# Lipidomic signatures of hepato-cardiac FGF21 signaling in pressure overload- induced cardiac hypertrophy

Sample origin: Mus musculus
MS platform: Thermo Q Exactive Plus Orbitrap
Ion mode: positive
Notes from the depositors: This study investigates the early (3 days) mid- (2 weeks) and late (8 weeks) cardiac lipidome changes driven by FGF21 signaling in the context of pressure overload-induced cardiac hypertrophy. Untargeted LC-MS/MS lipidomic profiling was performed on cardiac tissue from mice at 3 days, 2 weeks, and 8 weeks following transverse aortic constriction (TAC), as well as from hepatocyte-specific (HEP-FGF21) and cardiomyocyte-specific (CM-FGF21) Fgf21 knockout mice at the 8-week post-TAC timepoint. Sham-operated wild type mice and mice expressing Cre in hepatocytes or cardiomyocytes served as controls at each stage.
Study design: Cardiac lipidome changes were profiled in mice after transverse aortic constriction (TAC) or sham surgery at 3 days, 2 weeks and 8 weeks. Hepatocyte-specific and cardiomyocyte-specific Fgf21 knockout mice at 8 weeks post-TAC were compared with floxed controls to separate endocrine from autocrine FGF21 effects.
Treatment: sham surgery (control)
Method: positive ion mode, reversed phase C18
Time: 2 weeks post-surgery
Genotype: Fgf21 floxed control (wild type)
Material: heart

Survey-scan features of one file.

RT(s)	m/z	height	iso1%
1043	996.9331	1.8e5	56
1044	904.9067	9.3e4	-
1044	1054.9743	9.2e4	-
1045	1002.9431	6.2e5	72
1045	836.8437	1.6e5	-
1046	946.9170	5.2e5	68
1046	976.9275	4.3e5	64
1046	1028.9589	3.2e5	72
1046	988.9644	2.3e5	77
1046	1165.0798	1.8e5	-
1046	1016.9939	1.4e5	-
1046	1031.0107	1.3e5	-
1046	1019.9757	9.7e4	-
1047	920.9012	4.7e5	67
1047	972.9325	2.9e5	71
1047	950.9119	2.0e5	59
1047	990.9774	1.8e5	-
1047	962.9485	1.8e5	-
1047	647.6342	1.7e5	-
1047	1014.9798	9.3e4	79
1048	1179.1008	9.5e4	-
1048	1042.9742	8.7e5	72
1048	1085.0221	2.6e5	76
1048	1113.0527	2.0e5	89
1048	876.8748	1.5e5	60
1048	1127.0687	1.5e5	90
1048	1210.1784	1.1e5	86
1048	1224.1938	9.2e4	-
1048	419.2833	8.0e4	-
1049	222.1487	1.9e5	-
1050	1016.9586	1.4e6	76
1050	1059.0063	5.1e5	77
1050	1087.0367	3.4e5	73
1050	1101.0529	3.1e5	78
1050	1068.9900	2.3e5	78
1050	1236.1940	1.0e5	85
1050	1250.2094	7.8e4	-
1051	1075.0371	1.7e5	83
1052	990.9432	7.6e5	64
1052	1095.0060	3.1e5	85
